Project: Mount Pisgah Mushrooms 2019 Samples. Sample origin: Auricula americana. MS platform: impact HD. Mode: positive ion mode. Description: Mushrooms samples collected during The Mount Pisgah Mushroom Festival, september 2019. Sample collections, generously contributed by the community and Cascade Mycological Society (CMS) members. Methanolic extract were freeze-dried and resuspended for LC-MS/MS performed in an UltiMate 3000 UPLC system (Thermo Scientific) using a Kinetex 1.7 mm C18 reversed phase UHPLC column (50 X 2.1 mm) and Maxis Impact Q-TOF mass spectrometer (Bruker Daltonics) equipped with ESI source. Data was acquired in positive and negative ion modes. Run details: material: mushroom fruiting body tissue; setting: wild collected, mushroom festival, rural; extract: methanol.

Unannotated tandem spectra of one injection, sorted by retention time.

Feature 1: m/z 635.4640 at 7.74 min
325.1529;38 | 423.2171;37 | 632.4951;43 | 633.4775;43 | 633.5441;61 | 635.4637;1000.

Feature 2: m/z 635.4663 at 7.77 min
331.1752;169 | 335.2488;54 | 632.4928;60 | 632.5375;63 | 633.5052;140 | 635.4647;1000.

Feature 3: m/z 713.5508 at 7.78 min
124.9161;95 | 377.3126;103 | 433.3058;1000 | 434.3082;288 | 435.3194;485 | 436.3248;93 | 437.1992;100 | 461.2026;373 | 599.4995;234 | 600.5044;92 | 601.5225;241 | 621.4874;110 | 711.4297;101 | 713.5503;795.

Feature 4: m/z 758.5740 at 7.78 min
154.9898;31 | 184.0551;1000 | 185.0570;61 | 239.2249;31 | 498.3701;86 | 575.4993;135 | 576.5033;53 | 599.5100;55 | 601.5255;104 | 602.5205;35 | 603.5278;76 | 635.4686;40 | 755.6595;37.

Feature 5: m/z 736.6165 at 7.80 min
236.1337;168 | 377.3173;75 | 393.3103;54 | 456.3651;111 | 474.3766;551 | 475.3873;188 | 482.3781;56 | 498.3748;109 | 500.3911;116 | 576.5165;75 | 637.4830;138 | 733.5682;92 | 734.5875;65 | 736.6108;1000.

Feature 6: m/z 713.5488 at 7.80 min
135.0964;80 | 377.3120;94 | 409.3002;81 | 433.3002;1000 | 434.3058;375 | 435.3142;254 | 437.1961;208 | 461.1987;381 | 575.4888;81 | 601.5215;193 | 602.5177;115 | 711.4429;81 | 711.6025;95 | 713.5455;942.

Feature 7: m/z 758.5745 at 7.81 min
184.0552;1000 | 498.3764;67 | 575.5045;89 | 576.5048;51 | 599.5016;63 | 601.5185;130 | 602.5203;45 | 603.5345;35 | 672.5204;32 | 673.5389;34 | 755.5248;32 | 756.5296;47 | 757.0289;33 | 758.5692;81.

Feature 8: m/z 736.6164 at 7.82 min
236.1344;149 | 377.3112;81 | 456.3599;61 | 461.2034;104 | 474.3730;581 | 475.3740;130 | 498.3781;132 | 500.3895;109 | 576.5051;150 | 577.5163;59 | 637.4778;66 | 733.4435;82 | 733.5773;136 | 736.6116;1000.

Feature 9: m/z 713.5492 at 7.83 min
257.1776;81 | 285.1735;89 | 433.3047;1000 | 434.3091;248 | 435.3181;380 | 437.2003;109 | 461.2007;444 | 575.4998;77 | 599.5103;157 | 600.5010;92 | 601.5182;175 | 711.4291;82 | 711.5342;85 | 713.5514;835.

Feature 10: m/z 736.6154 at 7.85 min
144.0797;65 | 236.1330;205 | 393.3066;62 | 456.3713;109 | 461.1989;97 | 474.3752;431 | 475.3744;120 | 480.3701;58 | 498.3781;116 | 575.4935;61 | 576.5072;79 | 733.5577;75 | 734.4166;60 | 736.6117;1000.

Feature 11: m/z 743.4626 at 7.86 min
124.9133;85 | 142.9266;103 | 236.1324;53 | 460.3993;47 | 461.1995;414 | 462.2012;153 | 463.2151;127 | 601.5205;52 | 627.5327;53 | 739.6286;106 | 740.6389;209 | 741.4438;469 | 741.6369;106 | 743.4647;1000.

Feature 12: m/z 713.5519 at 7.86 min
95.0592;97 | 410.3009;74 | 433.3026;984 | 434.3073;279 | 435.3166;163 | 437.2047;210 | 461.2016;338 | 462.2047;110 | 575.5089;155 | 599.5081;214 | 601.5175;201 | 602.5189;100 | 711.5322;110 | 713.5504;1000.

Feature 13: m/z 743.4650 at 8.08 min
142.9272;122 | 223.1098;49 | 412.2809;66 | 461.1981;518 | 462.2007;194 | 463.2104;114 | 464.2198;50 | 599.5031;49 | 649.5042;62 | 739.6281;66 | 740.6364;107 | 741.4459;653 | 741.6317;95 | 743.4602;1000.

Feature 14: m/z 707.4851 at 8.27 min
495.2698;129 | 496.2632;34 | 551.3253;153 | 552.3369;50 | 607.3935;138 | 608.4006;46 | 613.4757;34 | 639.4966;1000 | 640.5037;501 | 641.5081;126 | 663.4476;65 | 664.4615;43.

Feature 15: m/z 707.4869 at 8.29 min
90.9513;47 | 381.1915;49 | 495.2678;148 | 496.2703;69 | 551.3271;198 | 552.3297;84 | 607.3930;207 | 608.3990;51 | 609.3961;63 | 639.4973;1000 | 640.5037;549 | 641.4998;187 | 663.4575;169 | 705.4817;47.

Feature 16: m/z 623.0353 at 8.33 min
125.9680;85 | 267.9372;57 | 331.9435;90 | 351.9559;58 | 393.9608;97 | 413.9696;66 | 415.9611;131 | 455.9823;126 | 475.9896;144 | 477.9863;243 | 540.0011;744 | 558.0268;143 | 621.4166;217 | 623.0355;1000.

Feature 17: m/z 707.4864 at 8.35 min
236.1355;57 | 495.2623;272 | 496.2594;60 | 551.3270;221 | 552.3253;49 | 607.3938;298 | 608.3834;68 | 639.4953;1000 | 640.5009;508 | 641.5067;130 | 663.4540;86 | 664.4687;75.

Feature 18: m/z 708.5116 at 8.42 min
439.1979;146 | 495.2613;795 | 496.2635;301 | 551.3272;1000 | 552.3307;289 | 607.3920;877 | 608.3975;422 | 609.3936;86 | 613.4743;66 | 639.4962;302 | 640.4990;92 | 663.4584;756 | 664.4623;448 | 665.4608;77.

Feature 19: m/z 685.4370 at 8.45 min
619.5262;5 | 685.4370;1000.

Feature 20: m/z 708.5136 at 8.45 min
439.2005;168 | 495.2626;894 | 496.2649;276 | 497.2617;49 | 551.3274;938 | 552.3303;360 | 553.3326;74 | 607.3909;1000 | 608.3937;396 | 609.3971;73 | 639.5018;71 | 663.4550;806 | 664.4587;315 | 665.4581;90.

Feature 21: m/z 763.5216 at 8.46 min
101.0452;1000 | 102.1028;159 | 184.0536;58 | 236.1359;79 | 498.3799;108 | 499.3731;66 | 500.3881;61 | 575.5032;98 | 585.5305;46 | 639.5041;66 | 645.5421;56 | 673.5359;74 | 760.6072;388 | 761.6191;206.

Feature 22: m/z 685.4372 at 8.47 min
685.4364;1000.

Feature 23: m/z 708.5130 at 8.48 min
439.1978;140 | 495.2634;723 | 496.2683;270 | 497.2657;53 | 551.3264;1000 | 552.3295;394 | 553.3304;76 | 607.3901;982 | 608.3942;423 | 609.3950;117 | 639.4933;53 | 663.4534;732 | 664.4557;395 | 665.4576;71.

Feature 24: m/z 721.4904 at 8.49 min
495.2624;113 | 551.3260;145 | 552.3267;38 | 601.5195;61 | 607.3920;100 | 608.3925;39 | 621.4888;55 | 623.4984;73 | 624.5035;41 | 663.4539;100 | 685.4369;1000 | 686.4406;70 | 718.4467;66 | 719.4679;44.

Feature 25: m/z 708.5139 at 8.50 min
439.1978;136 | 440.1964;32 | 495.2628;808 | 496.2661;281 | 497.2677;43 | 551.3268;1000 | 552.3308;376 | 553.3336;70 | 607.3904;976 | 608.3941;427 | 609.3970;70 | 663.4536;699 | 664.4569;384 | 665.4641;84.

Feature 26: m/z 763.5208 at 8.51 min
97.0500;33 | 101.0453;1000 | 102.0477;76 | 102.1027;111 | 104.0811;47 | 498.3752;58 | 502.4084;35 | 760.6107;123 | 761.6099;67.

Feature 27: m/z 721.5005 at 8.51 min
495.2629;109 | 496.2652;37 | 551.3273;124 | 552.3317;46 | 601.5156;37 | 607.3922;114 | 608.3939;52 | 623.4995;46 | 663.4540;85 | 664.4536;30 | 685.4372;1000 | 686.4381;63 | 718.4502;40.

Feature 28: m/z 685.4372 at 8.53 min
685.4366;1000.

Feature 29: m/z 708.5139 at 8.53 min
439.1980;125 | 440.2014;40 | 495.2628;817 | 496.2655;257 | 497.2680;49 | 551.3264;1000 | 552.3301;374 | 553.3322;79 | 607.3899;971 | 608.3934;418 | 609.3974;83 | 663.4547;734 | 664.4573;384 | 665.4595;71.

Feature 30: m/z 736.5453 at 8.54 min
74.0693;994 | 75.0727;222 | 236.1354;472 | 456.3693;157 | 457.3623;146 | 461.2022;231 | 474.3738;1000 | 475.3889;430 | 481.3622;168 | 498.3749;140 | 663.4601;168 | 671.5519;117 | 733.5663;193 | 734.6023;214.

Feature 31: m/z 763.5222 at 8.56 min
97.0491;84 | 101.0456;1000 | 102.1013;207 | 104.0859;59 | 498.3754;256 | 501.3979;76 | 502.4084;185 | 645.5420;221 | 647.5637;80 | 686.5733;96 | 760.6113;365 | 761.4799;72 | 761.6212;223 | 761.7192;78.

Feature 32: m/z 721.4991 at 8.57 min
495.2621;108 | 599.5032;124 | 601.5208;300 | 602.5194;126 | 603.5339;106 | 607.3916;131 | 621.4856;212 | 623.5001;341 | 624.5093;107 | 663.4449;116 | 685.4387;1000 | 686.4402;108 | 718.4492;323 | 719.4605;131.

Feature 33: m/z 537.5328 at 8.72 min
281.2826;214 | 282.2675;1000 | 283.2689;281 | 299.2930;242 | 300.2983;68 | 537.5331;39.

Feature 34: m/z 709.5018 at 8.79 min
120.9396;33 | 495.2607;158 | 551.3259;158 | 552.3233;85 | 607.3916;198 | 608.3893;71 | 641.5141;1000 | 642.5170;399 | 643.5134;95 | 645.5530;71 | 663.4526;175 | 664.4564;107 | 706.8218;33 | 707.4825;45.

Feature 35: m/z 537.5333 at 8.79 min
237.0945;44 | 256.2483;49 | 281.2821;182 | 282.2671;1000 | 283.2727;338 | 299.2955;244 | 311.2834;41 | 534.3551;57 | 535.3217;47.

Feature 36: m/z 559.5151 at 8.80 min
123.0559;31 | 181.0617;23 | 557.4961;46 | 559.5137;1000.

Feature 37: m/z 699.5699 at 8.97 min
120.9410;114 | 159.0964;151 | 161.1127;356 | 201.1507;139 | 263.2237;122 | 285.2473;217 | 417.3047;821 | 418.3074;276 | 576.5104;232 | 598.4863;350 | 599.5009;219 | 601.5243;149 | 697.5535;784 | 699.5673;1000.

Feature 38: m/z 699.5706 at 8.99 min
159.0966;151 | 161.1115;241 | 187.1302;106 | 215.1638;92 | 285.2444;145 | 417.3090;637 | 418.3117;121 | 576.5065;170 | 598.4977;180 | 599.4889;103 | 601.5237;111 | 697.4745;98 | 697.5571;864 | 699.5689;1000.

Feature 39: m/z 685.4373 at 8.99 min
153.0390;39 | 252.2578;40 | 264.2575;99 | 265.2377;57 | 282.2673;289 | 300.2778;62 | 301.2841;40 | 318.2907;37 | 433.3055;35 | 648.6331;44 | 666.6397;276 | 667.6439;127 | 668.6484;101 | 685.4379;1000.

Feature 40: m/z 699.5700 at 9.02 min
81.0424;84 | 109.0763;124 | 145.0814;90 | 161.1128;263 | 285.2435;134 | 377.3149;82 | 417.3077;699 | 418.3091;208 | 576.5026;219 | 598.4876;201 | 599.5018;218 | 601.5191;94 | 697.5579;760 | 699.5721;1000.

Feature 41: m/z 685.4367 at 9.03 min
125.1064;36 | 264.2534;172 | 265.2414;50 | 282.2669;335 | 283.2692;93 | 300.2784;120 | 318.2917;50 | 648.6297;78 | 649.6412;37 | 666.6346;319 | 667.6431;108 | 668.6506;63 | 683.4498;40 | 685.4341;1000.

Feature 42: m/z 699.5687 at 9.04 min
159.0976;145 | 161.1141;205 | 162.1159;117 | 215.1655;173 | 285.2417;119 | 395.3295;101 | 417.3063;668 | 418.3083;202 | 576.5048;205 | 598.4868;200 | 599.4918;140 | 696.4626;133 | 697.5530;795 | 699.5687;1000.

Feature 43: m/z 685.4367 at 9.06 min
137.1089;35 | 264.2578;201 | 265.2418;88 | 282.2676;314 | 283.2670;47 | 300.2775;204 | 497.2367;41 | 648.6262;68 | 649.6357;35 | 666.6511;225 | 667.6437;180 | 685.4347;1000.

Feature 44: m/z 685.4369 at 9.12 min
95.0600;58 | 181.0668;43 | 264.2536;70 | 282.2673;178 | 283.2683;47 | 300.2787;91 | 575.5005;56 | 589.5234;42 | 666.6348;107 | 667.6439;106 | 685.4387;1000.

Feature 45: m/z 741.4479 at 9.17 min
124.9132;83 | 142.9260;50 | 236.1362;37 | 461.1997;504 | 462.2033;107 | 463.2105;74 | 474.3737;69 | 475.3768;52 | 500.3911;50 | 599.5067;36 | 640.4992;32 | 738.6232;301 | 739.6255;171 | 741.4463;1000.

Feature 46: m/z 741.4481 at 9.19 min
124.9149;36 | 142.9265;51 | 236.1319;24 | 461.1993;441 | 462.2028;90 | 463.2126;48 | 474.3755;66 | 475.3801;29 | 500.3909;31 | 601.5158;44 | 603.5276;32 | 738.6268;166 | 739.6263;103 | 741.4471;1000.

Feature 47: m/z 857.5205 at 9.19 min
264.9940;31 | 283.0067;1000 | 284.0085;76 | 285.0164;45 | 575.5042;163 | 576.5045;75 | 597.4828;83 | 601.5184;64 | 857.5204;259.

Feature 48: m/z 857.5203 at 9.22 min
283.0068;1000 | 284.0096;70 | 285.0208;32 | 575.5024;148 | 576.5072;61 | 597.4841;47 | 601.5190;55 | 857.5191;238.

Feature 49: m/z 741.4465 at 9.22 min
124.9148;52 | 142.9261;69 | 461.1989;402 | 462.2041;107 | 463.2072;34 | 474.3774;78 | 475.3819;34 | 599.5016;32 | 601.5135;40 | 603.5336;48 | 737.6142;29 | 738.6307;187 | 739.6288;87 | 741.4460;1000.

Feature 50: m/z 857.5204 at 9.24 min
283.0067;1000 | 284.0103;77 | 575.5029;149 | 576.5041;73 | 597.4818;66 | 601.5195;50 | 857.5195;215.

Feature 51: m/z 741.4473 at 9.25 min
124.9137;86 | 142.9265;63 | 163.9896;30 | 184.0562;27 | 236.1365;32 | 461.1994;428 | 462.2053;124 | 474.3737;57 | 475.3825;26 | 599.5056;32 | 603.5366;43 | 738.6212;120 | 739.6288;65 | 741.4474;1000.

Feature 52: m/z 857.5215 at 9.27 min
283.0067;1000 | 284.0102;53 | 575.5023;124 | 576.5037;49 | 597.4856;55 | 601.5176;50 | 857.5211;203.

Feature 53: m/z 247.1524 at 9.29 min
107.0339;86 | 124.0635;1000 | 125.0681;48 | 148.0657;263 | 165.0936;105.

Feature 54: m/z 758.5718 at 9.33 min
184.0550;1000 | 185.0589;48 | 575.5034;439 | 576.5053;137 | 577.5140;38 | 758.5742;52.

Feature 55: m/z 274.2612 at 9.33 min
70.0378;44 | 88.0494;106 | 94.0147;33 | 102.0669;70 | 106.0601;64 | 204.8677;46 | 256.2491;191 | 272.1350;34 | 274.2614;1000.

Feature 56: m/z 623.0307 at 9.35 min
125.9686;60 | 289.9301;74 | 331.9460;92 | 393.9632;169 | 413.9706;97 | 415.9679;106 | 455.9814;165 | 457.9756;54 | 475.9883;194 | 477.9838;265 | 540.0031;955 | 541.0032;80 | 558.0146;285 | 623.0313;1000.

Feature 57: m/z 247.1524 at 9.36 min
83.0337;43 | 107.0362;90 | 117.9352;106 | 124.0633;1000 | 125.0657;76 | 133.9510;76 | 135.9485;221 | 145.9443;93 | 147.0697;44 | 147.9585;46 | 148.0664;222 | 165.0941;84 | 222.8568;45 | 229.8817;46.

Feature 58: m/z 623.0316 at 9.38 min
331.9432;107 | 351.9498;54 | 352.9392;51 | 393.9637;197 | 413.9729;103 | 415.9665;117 | 455.9831;162 | 457.9793;68 | 475.9939;121 | 477.9857;276 | 540.0034;819 | 541.0048;97 | 558.0154;270 | 623.0320;1000.

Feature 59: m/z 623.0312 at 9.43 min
289.9311;53 | 331.9417;102 | 351.9519;53 | 393.9634;186 | 413.9694;91 | 415.9669;114 | 455.9818;130 | 457.9763;63 | 475.9879;135 | 477.9865;303 | 540.0042;714 | 541.0084;97 | 558.0146;258 | 623.0312;1000.

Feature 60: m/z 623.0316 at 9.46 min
269.9240;45 | 331.9432;70 | 351.9524;76 | 393.9663;141 | 413.9708;118 | 415.9680;88 | 455.9810;128 | 457.9766;45 | 475.9897;176 | 477.9848;308 | 540.0042;872 | 541.0037;101 | 558.0157;256 | 623.0317;1000.

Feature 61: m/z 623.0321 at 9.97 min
289.9332;74 | 331.9452;116 | 351.9525;89 | 393.9649;258 | 413.9714;134 | 415.9660;143 | 455.9817;189 | 457.9780;58 | 475.9898;187 | 477.9849;370 | 540.0041;898 | 541.0059;104 | 558.0143;309 | 623.0332;1000.

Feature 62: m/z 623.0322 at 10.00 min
289.9303;68 | 331.9444;84 | 351.9499;69 | 353.9447;43 | 393.9633;170 | 413.9713;120 | 415.9649;122 | 455.9840;134 | 475.9882;183 | 477.9854;312 | 540.0046;910 | 541.0050;91 | 558.0140;293 | 623.0306;1000.
